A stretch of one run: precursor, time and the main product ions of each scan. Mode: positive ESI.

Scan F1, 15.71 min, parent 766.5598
{"msms": {"60.0818": 3, "64.0010": 2, "71.0021": 23, "71.0065": 14, "78.1033": 2, "86.0973": 13, "90.8650": 2, "125.0000": 4, "184.0736": 100, "185.0773": 3, "431.7455": 3, "724.0015": 4}}

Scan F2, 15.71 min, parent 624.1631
{"msms": {"73.0476": 16, "91.0580": 42, "167.0553": 8, "223.0637": 60, "225.0430": 63, "227.0226": 8, "281.0513": 13, "283.0310": 13, "285.0099": 25, "297.0826": 75, "299.0619": 100, "311.0618": 35, "355.0709": 11, "367.0699": 50, "371.1012": 35, "385.0806": 22, "607.1365": 25, "624.1635": 41}}

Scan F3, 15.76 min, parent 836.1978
{"msms": {"73.0476": 12, "86.0971": 17, "91.0581": 31, "125.0000": 5, "149.0448": 8, "167.0557": 19, "184.0735": 100, "185.0772": 6, "225.0441": 5, "239.0955": 8, "299.0619": 5, "371.1011": 5, "418.9941": 5, "534.9728": 8, "711.1130": 7, "729.1195": 5, "801.1586": 5, "819.1694": 7}}

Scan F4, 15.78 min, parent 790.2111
{"msms": {"57.0710": 3, "60.0817": 3, "86.0973": 16, "119.0862": 2, "120.9671": 3, "125.0002": 3, "184.0734": 100, "250.1872": 4, "320.7871": 3, "723.8990": 5, "790.2094": 47}}

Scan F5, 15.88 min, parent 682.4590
{"msms": {"57.0708": 4, "59.9013": 4, "68.0689": 3, "86.0974": 4, "184.0730": 26, "393.0858": 6, "423.1728": 5, "479.2346": 24, "495.2647": 4, "497.2459": 33, "525.1736": 8, "535.2973": 29, "581.2445": 5, "591.3596": 30, "647.4227": 100, "665.4356": 60}}

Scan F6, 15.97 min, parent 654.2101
{"msms": {"73.0476": 8, "91.0580": 16, "225.0429": 100, "227.0224": 12, "249.0793": 42, "267.0900": 8, "285.0102": 13, "299.0619": 37, "323.0973": 16, "355.0700": 12, "359.0300": 7, "371.1010": 22, "397.1179": 6, "525.1798": 8, "581.2415": 9, "619.1727": 14, "637.3055": 23, "654.2111": 37}}

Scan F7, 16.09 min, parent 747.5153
{"msms": {"69.0709": 3, "81.0706": 2, "83.0862": 2, "86.0971": 13, "91.0581": 2, "95.0862": 3, "97.1020": 2, "121.1016": 3, "125.0007": 5, "184.0735": 100, "282.2798": 3, "311.2585": 15, "312.2627": 13, "313.2748": 3, "314.2794": 2, "339.2892": 11, "340.2944": 13, "723.9705": 2}}

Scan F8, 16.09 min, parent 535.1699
{"msms": {"71.0028": 20, "73.0476": 34, "91.0580": 71, "149.0451": 28, "167.0556": 51, "221.0845": 31, "225.0431": 31, "239.0950": 83, "285.0096": 12, "299.0619": 29, "344.9775": 12, "355.0692": 13, "359.0282": 20, "394.4050": 17, "415.0365": 12, "429.0879": 12, "517.1600": 65, "535.1703": 100}}

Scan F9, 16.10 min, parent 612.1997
{"msms": {"73.0477": 14, "91.0581": 25, "149.0453": 11, "167.0549": 19, "223.0635": 19, "225.0439": 25, "281.0510": 22, "285.0093": 9, "299.0618": 100, "313.1155": 13, "315.0933": 10, "359.0294": 5, "373.1191": 5, "418.9966": 6, "429.0900": 6, "447.1008": 11, "503.1079": 31, "595.1388": 5}}

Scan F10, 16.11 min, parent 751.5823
{"msms": {"86.0973": 11, "109.1022": 2, "125.0003": 3, "184.0736": 100, "185.0774": 12, "228.1385": 3, "246.1501": 9, "256.1328": 18, "274.1452": 10, "284.1292": 3, "292.1552": 7, "302.1405": 9, "320.1496": 25, "450.2874": 12, "562.4093": 21, "622.4889": 12, "674.5409": 12, "751.5803": 38}}

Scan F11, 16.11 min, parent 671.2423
{"msms": {"73.0476": 49, "91.0580": 100, "149.0449": 21, "167.0555": 35, "225.0428": 11, "239.0951": 22, "285.0096": 27, "286.0100": 17, "299.0618": 21, "300.0624": 15, "355.0700": 37, "356.0705": 49, "371.1012": 15, "372.1020": 19, "446.1213": 11, "565.0731": 20, "594.1587": 28, "653.1440": 48}}

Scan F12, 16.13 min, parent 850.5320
{"msms": {"60.0817": 2, "67.0551": 3, "71.0739": 2, "79.0545": 2, "81.0706": 3, "86.0971": 19, "93.0705": 3, "95.0861": 3, "105.0706": 2, "124.9996": 6, "146.9819": 9, "184.0734": 100, "185.0771": 3, "341.3065": 3, "418.9427": 2, "665.5135": 13, "716.0264": 2, "850.5259": 52}}

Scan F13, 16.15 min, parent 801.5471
{"msms": {"57.0708": 2, "71.0863": 3, "73.0477": 2, "79.0551": 2, "86.0970": 11, "91.0579": 7, "93.0704": 2, "104.1074": 2, "119.0862": 2, "125.0003": 6, "167.0561": 5, "184.0735": 100, "185.0780": 2, "626.5208": 2, "642.5137": 6, "683.4452": 3, "723.9357": 2, "767.5366": 7}}

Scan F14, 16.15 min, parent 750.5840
{"msms": {"60.0817": 2, "67.0553": 1, "69.0708": 2, "79.0550": 1, "81.0707": 2, "86.0970": 12, "93.0704": 2, "95.0862": 1, "104.1075": 4, "107.0859": 1, "121.1014": 1, "125.0004": 4, "184.0735": 100, "185.0772": 8, "470.9078": 1, "621.4862": 6, "723.8432": 2, "750.5828": 35}}

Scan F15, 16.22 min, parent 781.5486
{"msms": {"67.0551": 4, "69.0707": 3, "86.0973": 12, "91.0549": 3, "93.0701": 3, "95.0860": 4, "125.0001": 3, "184.0734": 100, "185.0772": 22, "186.0783": 13, "297.2198": 2, "337.2818": 3, "348.0259": 3, "362.2789": 3, "397.2325": 2, "501.9826": 2, "723.0180": 2, "781.5455": 53}}

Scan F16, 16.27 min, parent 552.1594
{"msms": {"73.0477": 11, "91.0578": 19, "149.0446": 16, "167.0553": 33, "184.0724": 5, "237.0801": 11, "239.0956": 9, "262.2540": 4, "281.0505": 12, "299.0614": 100, "344.9774": 23, "359.0288": 9, "371.1016": 10, "415.0377": 8, "503.1073": 64, "534.4909": 3, "535.1303": 22, "552.1599": 71}}

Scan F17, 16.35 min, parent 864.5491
{"msms": {"67.0550": 21, "72.0815": 56, "79.0549": 24, "81.0705": 17, "91.0544": 30, "93.0704": 25, "95.0859": 16, "105.0703": 23, "107.0860": 10, "117.0702": 16, "119.0859": 17, "131.0856": 21, "170.0578": 35, "184.0734": 53, "365.3047": 12, "385.2732": 10, "695.5038": 96, "864.5488": 100}}

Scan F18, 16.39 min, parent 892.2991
{"msms": {"72.9750": 3, "85.1211": 2, "86.0972": 12, "125.0004": 3, "149.8495": 3, "184.0736": 50, "203.7599": 3, "296.7874": 3, "505.9331": 3, "723.8525": 4, "740.6684": 4, "815.2125": 4, "892.2972": 100}}

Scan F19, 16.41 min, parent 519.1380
{"msms": {"73.0476": 32, "91.0579": 74, "149.0449": 31, "167.0554": 71, "221.0852": 5, "239.0951": 14, "281.0504": 13, "283.0310": 7, "299.0618": 100, "341.0195": 7, "342.9991": 6, "344.9760": 36, "359.0283": 46, "415.0366": 27, "429.0887": 56, "447.1020": 5, "503.1075": 74, "519.1389": 72}}

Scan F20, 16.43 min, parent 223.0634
{"msms": {"70.0012": 11, "128.8844": 11, "149.0245": 18, "188.1717": 12, "201.1673": 13, "212.1205": 12, "223.0634": 100}}

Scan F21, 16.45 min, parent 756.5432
{"msms": {"60.0818": 4, "67.0552": 2, "79.0551": 2, "81.0707": 2, "86.0971": 16, "87.1005": 2, "93.0706": 1, "95.0863": 2, "125.0001": 6, "184.0734": 100, "185.0772": 23, "186.0784": 9, "250.1556": 1, "375.2537": 1, "723.8723": 2, "756.5450": 52}}

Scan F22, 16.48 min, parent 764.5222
{"msms": {"57.0708": 9, "67.0551": 25, "69.0709": 15, "79.0550": 21, "81.0706": 43, "83.0863": 8, "91.0550": 16, "93.0707": 22, "95.0860": 35, "105.0708": 8, "107.0864": 7, "109.1019": 16, "119.0864": 16, "184.0731": 48, "197.0811": 18, "623.5000": 49, "724.0218": 9, "764.5178": 100}}

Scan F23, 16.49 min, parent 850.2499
{"msms": {"73.0476": 45, "91.0579": 100, "149.0449": 15, "167.0554": 24, "184.0733": 23, "223.0635": 25, "225.0429": 24, "285.0096": 73, "297.0824": 12, "299.0617": 64, "355.0698": 69, "359.0281": 45, "371.1012": 97, "445.1200": 63, "503.1072": 13, "519.1392": 13, "815.2138": 17, "850.2509": 29}}

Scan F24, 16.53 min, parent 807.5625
{"msms": {"60.0817": 4, "86.0970": 18, "87.1002": 4, "104.1073": 1, "125.0000": 8, "184.0734": 100, "185.0769": 29, "186.0777": 19, "187.0811": 2, "262.2517": 1, "263.2544": 1, "264.2673": 1, "709.5792": 2, "807.5630": 49}}

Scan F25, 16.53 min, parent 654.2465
{"msms": {"57.0707": 6, "81.0702": 3, "91.0581": 3, "95.0859": 4, "120.9777": 3, "284.2940": 5, "337.0254": 14, "393.0877": 21, "446.1591": 3, "469.1185": 6, "525.1802": 37, "581.2402": 33, "636.5865": 25, "637.3066": 100, "654.2448": 60}}

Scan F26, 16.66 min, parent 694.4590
{"msms": {"57.0707": 8, "184.0739": 10, "282.2797": 9, "283.2816": 14, "284.2860": 7, "359.1411": 8, "397.1188": 9, "415.2026": 8, "435.1724": 3, "439.2066": 3, "453.1814": 22, "491.2326": 16, "495.2668": 3, "509.2464": 37, "547.3013": 12, "565.3068": 17, "621.3636": 4, "677.4327": 100}}

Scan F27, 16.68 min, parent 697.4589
{"msms": {"57.0710": 13, "107.0857": 3, "121.1016": 14, "167.1067": 4, "184.0739": 3, "205.1593": 10, "251.0465": 38, "252.0518": 15, "264.2684": 10, "307.1094": 95, "308.1129": 55, "363.1719": 86, "364.1753": 74, "419.2346": 8, "420.2370": 10, "475.2971": 45, "476.3011": 100, "680.4437": 16}}

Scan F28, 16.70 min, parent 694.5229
{"msms": {"184.0733": 12, "185.0768": 2, "203.0543": 1, "282.2794": 18, "283.2826": 16, "284.2851": 8, "359.1404": 2, "397.1204": 2, "415.2048": 4, "453.1862": 5, "491.2357": 5, "509.2449": 9, "532.4738": 1, "547.2963": 4, "565.3117": 6, "603.3544": 1, "677.4350": 25, "694.5248": 100}}

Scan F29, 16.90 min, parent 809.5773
{"msms": {"58.0659": 1, "60.0816": 4, "86.0970": 16, "87.1003": 4, "104.1075": 1, "125.0000": 7, "184.0734": 100, "185.0769": 26, "186.0777": 14, "187.0810": 1, "222.0889": 2, "624.5067": 2, "809.5782": 46}}

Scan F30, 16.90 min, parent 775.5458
{"msms": {"60.0817": 5, "69.0709": 4, "71.0680": 11, "71.0723": 2, "81.0706": 4, "83.0864": 2, "86.0971": 13, "91.0581": 6, "95.0862": 4, "97.1019": 2, "125.0003": 6, "167.0564": 2, "184.0734": 100, "185.0767": 8, "339.2892": 19, "340.2928": 27, "341.2960": 15, "742.1587": 2}}

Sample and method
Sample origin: Mus musculus
Instrument: Q Exactive
Study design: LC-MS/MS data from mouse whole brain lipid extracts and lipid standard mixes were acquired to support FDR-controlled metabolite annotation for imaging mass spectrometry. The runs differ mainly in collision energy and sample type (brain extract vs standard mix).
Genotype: wild type
Method: reverse phase LC, Q Exactive, positive mode
Material: whole brain
Extract: chloroform lipid extract, 3x diluted
Study: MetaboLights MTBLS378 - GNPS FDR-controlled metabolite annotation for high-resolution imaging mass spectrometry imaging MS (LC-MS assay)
